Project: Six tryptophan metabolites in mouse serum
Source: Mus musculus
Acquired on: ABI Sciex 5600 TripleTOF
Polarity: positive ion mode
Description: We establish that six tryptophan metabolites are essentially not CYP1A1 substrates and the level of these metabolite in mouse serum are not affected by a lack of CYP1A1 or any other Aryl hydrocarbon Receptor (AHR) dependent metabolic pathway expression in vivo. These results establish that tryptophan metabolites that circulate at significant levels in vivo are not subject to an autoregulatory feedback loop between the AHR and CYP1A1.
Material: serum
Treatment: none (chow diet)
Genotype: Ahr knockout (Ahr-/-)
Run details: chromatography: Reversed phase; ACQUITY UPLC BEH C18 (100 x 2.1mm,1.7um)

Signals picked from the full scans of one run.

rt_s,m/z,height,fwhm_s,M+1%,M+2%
396,391.193,3.5e2,18,-,-
396,358.201,1.6e2,70,-,-
396,221.116,9.4e1,28,-,-
396,651.368,8.8e1,16,-,-
396,414.267,8.6e1,26,-,-
399,241.142,4.8e2,18,-,-
399,663.876,2.8e2,18,-,-
399,531.799,2.3e2,18,-,-
399,55.008,1.8e2,49,-,-
399,682.863,1.4e2,13,-,-
399,56.012,1.3e2,75,-,-
399,317.159,1.3e2,23,-,-
399,510.320,8.9e1,18,-,-
402,314.065,1.0e3,13,-,-
402,793.927,9.7e1,23,-,-
402,642.392,8.4e1,10,-,-
404,832.490,6.5e2,23,25,-
404,587.332,3.3e2,23,63,-
404,788.461,2.4e2,13,-,-
404,706.396,2.1e2,26,92,-
404,782.942,2.0e2,23,-,-
404,392.287,1.8e2,54,-,-
404,405.758,1.7e2,21,-,-
404,738.396,1.7e2,13,-,-
404,565.352,1.5e2,21,-,-
407,933.516,1.2e3,8,-,-
407,933.401,1.1e3,8,-,-
407,933.343,1.1e3,10,-,-
407,495.275,1.1e3,10,-,-
407,881.544,1.1e3,8,-,-
407,991.612,1.1e3,8,-,-
407,991.739,1.0e3,10,-,-
407,933.463,9.7e2,8,-,-
407,991.863,9.5e2,10,-,-
407,881.602,9.2e2,8,-,-
407,933.282,8.7e2,8,-,-
407,991.492,6.8e2,13,-,-
407,991.929,6.4e2,13,-,-
407,881.493,6.3e2,13,-,-
407,881.656,5.7e2,10,-,-
407,933.166,4.6e2,13,-,-
407,153.090,3.5e2,13,-,-
407,835.307,3.4e2,10,-,-
407,835.414,2.6e2,13,-,-
409,835.464,1.9e2,21,-,-
409,239.127,1.4e2,57,-,-
412,183.101,9.7e2,10,-,-
412,137.095,4.8e2,13,-,-
412,642.870,4.7e2,18,43,-
412,399.257,4.5e2,10,-,-
412,416.285,4.4e2,10,-,-
412,774.941,3.1e2,16,70,-
412,444.314,3.0e2,10,-,-
412,719.406,2.9e2,16,63,-
412,784.447,2.9e2,23,-,-
412,119.085,2.7e2,10,-,-
412,209.078,2.4e2,16,-,-
412,151.075,1.8e2,16,-,-
412,839.476,1.7e2,23,82,-
412,461.291,1.6e2,26,-,-
412,849.469,1.6e2,18,-,-
412,165.090,1.6e2,18,-,-
412,620.884,1.5e2,26,-,-
412,846.479,1.4e2,23,-,-
412,735.424,1.3e2,21,-,-
412,507.642,1.1e2,13,-,-
415,301.118,1.1e3,16,-,-
415,130.966,7.6e2,142,-,-
415,698.400,4.4e2,18,86,-
415,943.559,4.1e2,23,-,-
415,435.219,3.7e2,10,-,-
415,307.083,3.0e2,13,-,-
415,657.877,2.9e2,13,85,-
415,713.408,2.8e2,34,-,-
415,225.110,2.7e2,18,-,-
415,481.262,2.3e2,18,-,-
415,999.078,2.1e2,13,-,-
415,271.154,2.0e2,18,-,-
415,602.341,1.9e2,18,-,-
415,544.996,1.9e2,10,62,-
415,265.103,1.8e2,28,-,-
415,126.962,1.8e2,18,-,-
415,83.996,1.5e2,70,-,-
415,394.197,1.3e2,10,-,-
415,704.409,1.2e2,23,-,-
415,72.937,1.1e2,73,-,-
417,830.477,4.2e2,16,63,-
417,325.221,2.1e2,16,-,-
417,483.276,2.0e2,13,-,-
417,817.981,1.1e2,13,-,-
420,539.308,6.2e2,13,-,-
420,676.927,9.5e1,16,-,-
422,290.196,8.8e2,16,-,-
422,227.127,6.8e2,10,-,-
422,335.021,2.5e2,16,-,-
422,517.324,2.2e2,18,-,-
422,361.183,2.1e2,28,-,-
422,213.111,1.7e2,26,-,-
422,582.021,1.2e2,13,-,-
425,753.937,5.0e2,10,73,-
425,383.114,2.5e2,8,-,-
425,886.010,2.3e2,31,124,-
427,235.094,4.5e2,13,-,-
427,594.343,3.6e2,18,61,-
427,195.100,2.8e2,41,-,-
427,941.545,2.3e2,16,-,-
427,55.010,1.7e2,18,-,-
430,269.137,8.6e2,8,-,-
430,809.471,5.4e2,21,117,-
430,239.088,5.1e2,8,-,-
430,705.410,5.1e2,26,-,-
430,460.309,5.0e2,10,-,-
430,443.283,3.6e2,13,-,-
430,208.943,3.5e2,13,-,-
430,768.938,3.4e2,26,-,-
430,693.086,3.2e2,16,-,-
430,724.441,3.1e2,8,-,-
430,572.358,3.0e2,16,-,-
430,999.579,2.1e2,18,-,-
430,943.051,2.0e2,10,-,-
430,687.419,1.6e2,16,-,-
433,761.447,6.2e2,26,-,-
433,865.006,5.7e2,18,92,-
433,880.017,5.1e2,18,-,-
433,649.876,3.9e2,26,118,-
433,760.944,3.9e2,23,-,-
433,824.980,3.4e2,18,-,-
433,935.544,3.2e2,26,168,-
433,998.075,3.1e2,21,-,-
433,825.469,2.9e2,23,-,-
433,229.141,2.9e2,8,-,-
433,162.076,2.6e2,21,-,-
433,149.023,1.4e2,83,-,-
435,729.775,3.3e2,18,-,-
435,997.076,2.9e2,13,-,-
435,943.537,2.6e2,16,-,-
435,929.037,2.3e2,18,80,-
435,984.073,2.1e2,21,-,-
435,817.485,2.1e2,31,-,-
435,279.120,1.4e2,26,-,-
438,301.118,1.2e3,16,-,-
438,319.126,7.9e2,10,-,-
438,197.078,5.1e2,13,-,-
438,976.575,4.3e2,28,-,-
438,804.152,1.7e2,23,-,-
440,880.513,4.5e2,23,-,-
440,297.132,4.3e2,23,-,-
440,920.543,3.9e2,13,120,-
440,761.801,2.9e2,18,-,-
440,821.369,2.5e2,28,-,-
443,816.476,4.6e2,34,96,-
443,253.104,4.5e2,26,-,-
443,705.911,4.1e2,23,-,-
443,249.110,2.8e2,21,-,-
443,599.373,2.3e2,13,-,-
443,707.415,2.3e2,18,-,-
443,766.797,2.0e2,21,-,-
446,289.057,5.5e2,13,-,-
446,253.143,2.2e2,28,-,-
448,927.549,7.5e2,26,-,-
448,872.009,3.5e2,36,-,-
448,873.007,3.4e2,18,-,-
448,413.265,2.8e2,80,-,-
448,900.516,2.6e2,21,-,-
451,269.136,1.1e3,13,-,-
451,531.214,6.7e2,13,-,-
451,540.160,4.5e2,18,-,-
453,197.116,1.0e3,13,-,-
453,952.515,9.5e2,8,-,-
453,857.269,6.9e2,10,-,-
453,857.566,6.1e2,10,-,-
453,857.365,6.1e2,8,-,-
453,641.064,3.9e2,13,-,-
453,871.520,3.7e2,13,-,-
453,928.044,3.6e2,28,-,-
453,430.298,3.3e2,13,-,-
453,797.987,3.2e2,13,-,-
453,236.167,3.0e2,57,-,-
453,678.420,2.0e2,16,-,-
453,991.070,1.8e2,28,-,-
456,928.547,8.9e2,10,-,-
456,641.399,7.8e2,10,-,-
456,997.580,7.4e2,34,-,-
456,872.516,6.5e2,16,-,-
456,714.640,5.9e2,10,-,-
456,779.789,5.7e2,21,-,-
456,983.080,4.6e2,28,148,-
456,279.115,3.9e2,21,-,-
456,967.588,3.6e2,26,-,-
456,83.997,3.2e2,31,-,-
456,56.012,1.6e2,62,-,-
456,71.929,1.5e2,47,-,-
459,991.609,3.1e2,16,-,-
459,988.587,2.9e2,26,-,-
459,992.598,2.6e2,31,-,-
459,953.066,1.7e2,21,-,-
461,553.319,1.0e3,10,-,-
461,300.150,5.8e2,34,-,-
461,955.233,3.9e2,13,-,-
461,715.442,2.6e2,26,-,-
464,954.556,2.5e2,13,162,-
466,988.232,1.2e3,10,81,-
466,361.220,4.9e2,21,-,-
466,991.968,4.0e2,10,-,-
466,986.723,3.6e2,8,-,-
466,964.578,3.0e2,26,92,-
466,239.126,2.8e2,31,-,-
466,900.554,2.8e2,21,-,-
466,987.314,2.4e2,16,-,-
466,786.736,2.2e2,18,-,-
466,903.542,1.8e2,26,-,-
469,885.523,4.5e2,18,-,-
469,786.486,4.2e2,16,-,-
469,975.574,3.5e2,34,-,-
469,936.576,3.1e2,16,66,-
469,863.533,3.0e2,18,-,-
469,991.926,2.8e2,16,-,-
469,959.564,2.7e2,26,-,-
469,980.356,2.6e2,23,-,-
469,945.573,2.2e2,41,-,-
469,223.131,2.2e2,13,-,-
469,918.547,2.2e2,16,-,-
471,311.146,9.2e2,16,-,-
471,922.547,3.5e2,21,-,-
471,982.818,1.7e2,18,-,-
471,208.944,1.7e2,57,-,-
474,259.154,1.2e3,36,-,-
474,457.300,2.8e2,16,-,-
474,992.356,2.2e2,13,-,-
474,894.551,2.0e2,10,-,-
474,971.566,1.7e2,23,-,-
477,597.344,5.4e2,10,-,-
479,466.261,6.9e2,13,-,-
479,484.271,6.0e2,10,-,-
479,524.264,3.7e2,10,-,-
479,502.282,3.3e2,10,-,-
479,972.583,3.3e2,16,-,-
479,996.929,2.8e2,31,-,-
479,969.563,2.3e2,16,-,-
479,853.505,2.2e2,10,-,-
479,974.603,2.2e2,23,-,-
479,990.202,1.9e2,21,-,-
479,842.527,1.8e2,16,-,-
479,161.096,1.5e2,34,-,-
479,933.566,1.5e2,31,-,-
482,186.221,5.0e2,8,-,-
482,949.574,2.7e2,16,-,-
482,915.555,1.7e2,26,-,-
482,959.236,1.2e2,23,-,-
482,870.295,1.2e2,18,-,-
484,994.592,2.5e2,16,-,-
484,991.599,2.0e2,28,-,-
484,993.599,1.7e2,18,-,-
484,985.581,1.6e2,31,-,-
484,898.062,1.5e2,13,-,-
487,895.766,1.7e2,26,-,-
487,501.324,1.3e2,13,-,-
487,953.339,1.3e2,16,-,-
490,523.307,9.5e2,16,28,-
490,227.127,6.3e2,10,-,-
490,405.245,6.0e2,21,-,-
490,245.138,3.9e2,10,-,-
490,947.560,3.5e2,23,-,-
490,960.584,3.4e2,16,-,-
490,109.101,2.9e2,10,-,-
490,332.182,2.9e2,10,-,-
490,367.022,2.8e2,26,-,-
490,518.352,2.7e2,10,-,-
490,902.546,2.4e2,21,-,-
490,870.040,2.2e2,18,-,-
490,124.965,2.1e2,73,-,-
490,915.764,2.0e2,16,-,-
490,956.561,1.8e2,18,-,-
490,937.381,1.8e2,26,-,-
490,953.089,1.7e2,23,-,-
490,323.058,1.6e2,21,-,-
490,126.961,1.5e2,34,-,-
490,981.359,1.5e2,21,-,-
490,928.561,1.2e2,16,-,-
492,311.146,8.3e2,10,-,-
492,271.154,4.1e2,13,-,-
492,416.995,1.7e2,21,-,-
495,283.152,9.7e2,16,-,-
495,351.016,1.6e2,23,-,-
497,241.142,1.2e2,10,-,-
503,304.211,6.2e2,10,-,-
503,901.539,2.4e2,16,-,-
505,567.335,1.0e3,13,-,-
505,449.272,7.7e2,21,-,-
505,562.378,3.0e2,13,-,-
505,987.594,2.9e2,13,-,-
505,209.117,2.6e2,10,-,-
505,313.145,2.3e2,10,-,-
505,89.939,2.2e2,179,-,-
505,992.603,2.1e2,16,-,-
505,940.980,2.1e2,21,-,-
505,239.088,2.0e2,8,-,-
505,143.958,1.8e2,16,-,-
505,213.109,1.6e2,18,-,-
505,55.934,1.3e2,28,-,-
505,72.937,1.1e2,47,-,-
508,157.122,8.2e2,8,-,-
508,444.316,2.4e2,13,-,-
508,186.956,1.7e2,36,-,-
508,952.743,1.6e2,36,-,-
508,249.185,1.5e2,18,-,-
508,159.963,1.3e2,28,-,-
508,301.164,1.3e2,16,-,-
508,149.023,1.2e2,23,-,-
510,96.960,3.2e2,280,-,-
510,113.962,2.6e2,57,-,-
510,359.202,1.2e2,21,-,-
513,496.274,9.2e2,10,-,-
513,514.283,6.8e2,10,-,-
513,554.274,3.9e2,10,-,-
513,997.102,3.0e2,8,-,-
513,163.075,1.4e2,34,-,-
516,315.135,8.1e2,8,-,-
518,542.218,1.3e3,10,-,-
518,266.128,1.1e3,18,-,-
518,611.362,1.1e3,16,-,-
518,359.106,6.2e2,18,-,-
518,264.182,5.8e2,16,-,-
518,344.100,5.8e2,21,-,-
518,336.043,5.7e2,13,-,-
518,265.183,3.0e2,16,-,-
518,143.053,2.6e2,18,-,-
521,858.310,1.3e3,16,-,-
521,143.106,1.2e3,13,-,-
521,331.208,1.0e3,18,-,-
521,617.135,9.9e2,13,-,-
521,193.126,6.8e2,28,-,-
521,249.111,6.8e2,16,-,-
521,376.119,6.0e2,18,-,-
521,295.153,5.8e2,36,-,-
521,225.145,5.5e2,10,-,-
521,319.744,5.5e2,13,-,-
521,62.866,3.4e2,16,-,-
521,53.014,2.7e2,26,-,-
521,60.044,1.9e2,18,-,-
523,112.955,1.1e3,85,-,-
523,293.137,5.9e2,23,-,-
523,117.934,3.9e2,16,-,-
523,140.068,3.1e2,16,-,-
526,305.070,8.1e2,18,-,-
528,292.121,1.0e3,18,-,-
528,255.121,3.8e2,13,-,-
531,911.860,5.2e2,8,-,-
531,336.238,5.1e2,16,-,-
531,656.390,3.4e2,10,-,-
531,236.167,2.5e2,10,-,-
531,53.844,2.0e2,10,-,-
534,253.142,1.0e3,13,-,-
534,130.966,1.0e3,101,-,-
534,987.760,6.9e2,16,-,-
534,570.338,5.7e2,10,-,-
534,195.101,4.6e2,18,-,-
534,335.125,4.1e2,44,-,-
534,156.965,2.6e2,16,-,-
534,532.367,2.0e2,13,-,-
534,191.104,2.0e2,23,-,-
534,163.076,2.0e2,26,-,-
534,392.286,1.7e2,16,-,-
534,89.940,1.6e2,41,-,-
534,143.959,1.1e2,23,-,-
534,55.934,1.1e2,31,-,-
536,209.115,8.8e2,13,-,-
536,537.322,6.4e2,18,-,-
539,255.157,6.7e2,10,-,-
539,55.008,1.9e2,34,-,-
539,515.344,1.5e2,8,-,-
539,225.109,6.2e1,16,-,-
541,608.653,1.0e3,13,-,-
541,355.172,3.9e2,10,-,-
541,699.412,2.9e2,13,-,-
541,124.964,2.9e2,31,-,-
541,361.202,2.0e2,13,37,-
541,271.152,1.5e2,16,-,-
541,551.304,1.1e2,18,-,-
541,72.936,9.6e1,23,-,-
541,350.212,6.5e1,10,-,-
541,145.929,5.5e1,10,-,-
549,912.977,7.9e2,13,-,-
549,581.351,7.2e2,18,22,-
549,323.186,1.2e2,10,-,-
549,97.967,9.2e1,18,-,-
549,245.078,6.8e1,21,-,-
552,139.112,2.4e2,10,-,-
554,301.201,9.4e2,16,-,-
554,283.191,4.7e2,18,-,-
557,277.141,4.4e2,10,-,-
557,241.144,3.3e2,28,-,-
557,259.154,3.0e2,10,-,-
560,286.613,9.8e2,23,33,-
560,297.169,5.1e2,8,-,-
560,289.138,3.5e2,23,-,-
560,288.113,3.3e2,18,-,-
560,259.617,3.1e2,8,-,-
560,304.211,3.0e2,10,-,-
560,281.173,2.6e2,26,-,-
